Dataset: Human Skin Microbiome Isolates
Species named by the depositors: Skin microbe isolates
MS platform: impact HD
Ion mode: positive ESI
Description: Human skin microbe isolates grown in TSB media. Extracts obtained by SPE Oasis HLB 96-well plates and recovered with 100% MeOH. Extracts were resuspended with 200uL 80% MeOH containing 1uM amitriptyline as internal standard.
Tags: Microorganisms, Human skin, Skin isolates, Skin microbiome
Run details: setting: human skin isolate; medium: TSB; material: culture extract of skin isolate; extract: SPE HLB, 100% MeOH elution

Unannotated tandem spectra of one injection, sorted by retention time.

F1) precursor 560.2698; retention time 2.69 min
<peaks>
- 70.026=89
- 86.061=27
- 120.050=160
- 129.073=37
- 141.075=259
- 142.078=23
- 148.034=21
- 169.073=387
- 170.076=44
- 183.126=28
- 190.100=29
- 217.114=98
- 227.085=21
- 244.112=58
- 245.097=999
- 246.100=140
- 298.142=37
- 316.153=71
- 341.171=25
- 392.174=92
- 393.177=26
- 560.269=77
</peaks>

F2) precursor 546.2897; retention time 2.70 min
<peaks>
- 70.026=255
- 116.040=145
- 129.073=119
- 136.048=370
- 143.091=146
- 155.056=172
- 171.089=104
- 183.127=422
- 195.091=138
- 211.124=297
- 213.104=111
- 215.120=763
- 233.111=999
- 234.114=179
- 235.125=108
- 244.113=101
- 261.107=473
- 262.110=103
- 272.146=186
- 279.120=217
- 286.162=479
- 376.178=163
</peaks>

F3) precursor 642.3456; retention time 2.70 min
<peaks>
- 70.026=147
- 86.061=68
- 115.056=165
- 143.091=91
- 155.056=68
- 183.127=115
- 197.107=72
- 198.103=258
- 211.125=79
- 226.100=999
- 227.103=132
- 229.100=73
- 244.112=98
- 245.097=105
- 258.093=91
- 355.152=426
- 356.154=97
- 357.167=149
- 375.178=85
- 455.209=166
- 472.236=865
- 473.239=260
</peaks>

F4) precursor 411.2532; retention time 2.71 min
<peaks>
- 70.027=161
- 86.061=24
- 98.063=85
- 112.081=114
- 113.040=50
- 139.095=46
- 141.111=141
- 153.076=999
- 154.080=107
- 167.093=22
- 169.109=566
- 170.113=67
- 181.074=289
- 182.078=33
- 197.107=367
- 198.110=49
- 199.087=36
- 213.104=21
- 215.119=769
- 216.123=101
- 298.163=391
- 299.166=70
</peaks>

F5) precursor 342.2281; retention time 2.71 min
<peaks>
- 70.026=245
- 86.061=152
- 98.026=24
- 132.073=24
- 183.127=110
- 211.124=28
- 229.136=999
- 230.140=95
</peaks>

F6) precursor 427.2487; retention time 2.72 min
<peaks>
- 70.026=195
- 86.061=105
- 120.050=56
- 127.057=244
- 128.078=569
- 129.079=64
- 139.095=417
- 141.075=46
- 155.055=275
- 157.108=133
- 167.093=261
- 169.073=174
- 169.109=93
- 185.106=250
- 195.091=245
- 197.071=50
- 213.103=268
- 215.119=999
- 216.123=139
- 244.112=70
- 272.145=131
- 314.158=70
</peaks>

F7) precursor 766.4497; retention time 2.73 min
<peaks>
- 129.073=462
- 169.109=223
- 197.107=221
- 217.113=125
- 226.136=143
- 244.112=191
- 244.149=750
- 263.123=153
- 268.151=146
- 276.039=193
- 345.101=327
- 373.098=202
- 399.253=276
- 492.176=154
- 564.312=180
- 568.306=123
- 699.337=624
- 700.341=278
- 763.337=999
- 764.339=500
- 764.433=406
- 766.448=748
</peaks>

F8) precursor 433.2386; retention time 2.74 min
<peaks>
- 70.026=252
- 72.043=52
- 84.045=36
- 86.061=33
- 110.040=114
- 120.050=52
- 129.073=105
- 141.075=69
- 143.091=91
- 147.050=55
- 166.062=53
- 169.073=55
- 169.109=46
- 171.089=32
- 176.095=32
- 185.142=54
- 211.124=58
- 217.115=42
- 244.112=145
- 263.124=999
- 264.127=171
- 334.165=38
</peaks>

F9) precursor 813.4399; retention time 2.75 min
<peaks>
- 183.127=242
- 187.050=76
- 211.125=331
- 217.099=500
- 244.112=136
- 286.126=102
- 294.168=198
- 312.180=914
- 313.183=159
- 318.155=460
- 319.157=75
- 383.184=127
- 496.273=136
- 498.253=124
- 510.290=85
- 528.300=999
- 529.303=301
- 569.328=78
- 579.313=83
- 597.324=631
- 598.326=218
- 813.440=242
</peaks>

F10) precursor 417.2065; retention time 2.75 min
<peaks>
- 70.027=157
- 86.025=22
- 86.061=66
- 110.039=30
- 116.040=125
- 120.050=211
- 121.054=26
- 127.057=999
- 128.061=80
- 129.073=36
- 155.056=956
- 156.059=94
- 171.053=23
- 183.127=31
- 199.122=23
- 211.125=495
- 217.115=70
- 245.111=30
- 255.049=75
- 263.124=41
- 274.141=40
- 302.138=68
</peaks>

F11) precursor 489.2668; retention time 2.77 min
<peaks>
- 70.026=311
- 86.061=125
- 98.026=63
- 116.040=325
- 126.025=62
- 136.048=705
- 137.051=75
- 183.127=667
- 184.130=87
- 211.124=717
- 212.127=111
- 233.111=999
- 234.114=174
- 244.112=80
- 261.108=489
- 262.110=96
- 263.123=241
- 279.120=362
- 280.122=75
- 374.199=150
- 376.178=164
- 489.266=110
</peaks>

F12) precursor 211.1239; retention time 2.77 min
<peaks>
- 70.026=779
- 72.006=142
- 86.061=145
- 98.026=601
- 110.028=75
- 114.060=485
- 125.042=36
- 127.057=92
- 138.100=860
- 139.103=69
- 140.021=39
- 153.040=97
- 154.048=614
- 155.129=108
- 166.098=73
- 167.036=98
- 167.131=71
- 183.127=354
- 185.048=62
- 194.095=99
- 209.108=73
- 211.124=999
</peaks>

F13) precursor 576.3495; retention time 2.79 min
<peaks>
- 70.027=45
- 110.040=372
- 116.040=150
- 138.039=80
- 178.111=211
- 183.127=671
- 184.130=87
- 206.109=59
- 211.124=763
- 212.128=115
- 223.137=999
- 224.140=157
- 229.137=115
- 251.134=833
- 252.137=140
- 324.217=38
- 326.196=359
- 327.199=89
- 439.286=44
- 461.282=133
- 462.285=44
- 576.349=164
</peaks>

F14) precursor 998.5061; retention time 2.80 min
<peaks>
- 229.083=53
- 229.137=49
- 314.160=159
- 342.175=53
- 474.206=208
- 475.209=46
- 521.269=45
- 553.332=43
- 576.349=81
- 597.272=84
- 630.328=126
- 631.333=48
- 656.354=61
- 682.361=48
- 684.349=320
- 685.352=111
- 710.357=178
- 711.360=59
- 866.450=105
- 867.451=45
- 981.478=52
- 998.507=999
</peaks>

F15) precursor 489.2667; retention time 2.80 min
<peaks>
- 70.026=94
- 136.048=349
- 137.051=30
- 183.127=43
- 229.136=999
- 230.139=107
- 235.126=146
- 245.112=36
</peaks>

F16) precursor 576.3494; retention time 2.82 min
<peaks>
- 70.026=63
- 110.040=408
- 116.040=157
- 138.038=83
- 178.111=225
- 183.127=691
- 184.130=87
- 206.109=61
- 211.125=760
- 212.127=110
- 223.137=999
- 224.140=155
- 229.137=220
- 245.097=81
- 251.134=782
- 252.137=135
- 326.196=341
- 327.199=76
- 439.286=41
- 461.282=121
- 462.285=39
- 576.349=146
</peaks>

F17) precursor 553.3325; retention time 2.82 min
<peaks>
- 70.026=113
- 167.057=80
- 183.127=167
- 184.086=96
- 195.055=87
- 211.124=174
- 212.083=431
- 213.086=57
- 229.137=999
- 230.096=68
- 230.140=157
- 239.121=49
- 245.096=66
- 267.119=72
- 308.149=69
- 309.133=175
- 325.176=201
- 326.163=94
- 343.187=107
- 440.245=184
- 441.247=55
- 553.332=229
</peaks>

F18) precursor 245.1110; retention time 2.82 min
<peaks>
- 70.027=130
- 98.026=58
- 103.021=69
- 105.037=22
- 111.995=30
- 120.051=528
- 121.054=31
- 125.042=34
- 126.050=39
- 131.021=35
- 137.043=33
- 148.049=32
- 153.040=145
- 154.048=999
- 155.051=57
- 172.088=184
- 217.114=71
- 245.111=78
</peaks>

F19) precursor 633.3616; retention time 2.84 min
<peaks>
- 70.027=121
- 86.061=145
- 182.059=60
- 183.127=435
- 211.125=485
- 212.127=65
- 217.100=426
- 242.133=90
- 247.091=68
- 292.116=322
- 293.101=270
- 296.148=93
- 310.128=220
- 314.159=999
- 315.163=156
- 324.217=68
- 339.193=230
- 419.222=57
- 452.282=88
- 520.275=189
- 521.276=64
- 633.361=300
</peaks>

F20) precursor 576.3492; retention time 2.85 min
<peaks>
- 70.027=104
- 86.061=80
- 110.040=433
- 116.040=180
- 120.051=91
- 138.039=90
- 147.050=124
- 178.111=200
- 183.127=720
- 184.130=96
- 211.125=757
- 212.128=114
- 223.137=999
- 224.140=166
- 229.137=214
- 244.112=483
- 245.110=94
- 251.134=807
- 252.137=124
- 326.197=367
- 461.282=120
- 576.349=150
</peaks>

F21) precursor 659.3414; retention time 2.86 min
<peaks>
- 70.027=62
- 120.051=26
- 143.091=22
- 169.073=26
- 171.089=41
- 217.114=243
- 218.118=40
- 245.097=999
- 246.101=132
- 268.150=92
- 316.154=26
- 387.231=32
- 392.174=56
- 415.227=27
- 489.230=129
- 490.234=42
- 560.270=20
- 657.324=61
</peaks>

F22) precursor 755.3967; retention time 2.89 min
<peaks>
- 70.026=40
- 86.061=61
- 167.058=72
- 184.086=122
- 195.055=47
- 201.103=45
- 212.083=684
- 213.086=79
- 229.137=999
- 230.140=136
- 244.112=258
- 309.137=61
- 316.139=79
- 326.161=43
- 343.188=90
- 413.197=64
- 423.218=52
- 440.245=796
- 441.248=215
- 527.244=94
- 553.333=44
- 755.396=81
</peaks>

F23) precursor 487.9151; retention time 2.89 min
<peaks>
- 70.026=96
- 84.045=60
- 116.040=225
- 120.050=137
- 129.073=112
- 136.048=77
- 169.110=104
- 181.110=37
- 197.107=58
- 209.108=32
- 215.119=98
- 217.114=116
- 226.136=86
- 227.085=134
- 229.136=83
- 240.118=35
- 245.112=999
- 246.115=175
- 263.124=66
- 310.164=31
- 344.171=40
- 389.177=38
</peaks>

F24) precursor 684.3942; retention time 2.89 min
<peaks>
- 70.026=50
- 86.061=105
- 183.126=52
- 185.143=65
- 197.107=66
- 211.124=60
- 213.068=64
- 215.120=190
- 229.137=123
- 230.096=425
- 231.080=185
- 243.117=999
- 244.118=168
- 326.196=57
- 329.172=42
- 356.209=504
- 357.211=110
- 427.284=59
- 455.281=122
- 456.284=39
- 573.315=46
- 669.373=66
</peaks>

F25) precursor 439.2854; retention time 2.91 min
<peaks>
- 70.026=180
- 86.061=101
- 98.026=85
- 126.026=90
- 167.093=24
- 183.127=276
- 184.130=36
- 195.091=41
- 211.124=158
- 212.127=23
- 229.136=999
- 230.140=147
- 326.196=622
- 327.199=129
</peaks>

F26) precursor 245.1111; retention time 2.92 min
<peaks>
- 70.026=131
- 98.026=189
- 103.021=85
- 111.996=24
- 120.050=773
- 121.054=44
- 125.041=20
- 126.049=33
- 131.020=27
- 137.043=27
- 148.049=23
- 153.040=127
- 154.048=999
- 155.051=52
- 172.088=177
- 217.114=68
- 245.111=89
</peaks>

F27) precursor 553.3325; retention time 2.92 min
<peaks>
- 70.026=47
- 86.061=28
- 126.026=37
- 141.075=24
- 155.092=44
- 183.090=41
- 195.091=44
- 200.119=258
- 201.121=33
- 228.116=69
- 229.137=822
- 230.140=120
- 325.175=31
- 326.196=999
- 327.199=233
- 328.202=27
</peaks>

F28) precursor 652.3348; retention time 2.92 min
<peaks>
- 70.026=96
- 86.061=36
- 136.048=197
- 183.127=260
- 211.124=369
- 212.127=54
- 217.113=35
- 229.137=48
- 233.111=134
- 244.112=70
- 261.108=94
- 279.120=999
- 280.123=179
- 326.197=55
- 330.192=35
- 374.198=131
- 427.249=208
- 428.252=41
- 442.191=112
- 443.195=35
- 539.248=44
- 652.334=177
</peaks>

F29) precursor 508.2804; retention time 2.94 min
<peaks>
- 70.026=227
- 120.051=269
- 136.048=823
- 147.086=178
- 155.056=354
- 183.127=356
- 217.114=754
- 218.118=128
- 226.137=156
- 233.111=368
- 244.149=999
- 245.112=325
- 245.152=137
- 252.118=262
- 261.108=360
- 304.679=138
- 337.213=800
- 338.216=189
- 365.209=534
- 366.213=134
- 426.746=170
- 508.281=148
</peaks>

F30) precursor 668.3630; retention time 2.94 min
<peaks>
- 70.026=63
- 86.061=21
- 167.057=72
- 183.127=34
- 184.086=112
- 195.055=56
- 201.103=104
- 212.083=521
- 213.086=63
- 229.101=32
- 229.137=999
- 230.140=135
- 244.112=44
- 245.097=62
- 264.119=30
- 309.136=66
- 326.160=60
- 343.187=76
- 377.210=24
- 423.218=36
- 440.244=335
- 441.247=98
</peaks>
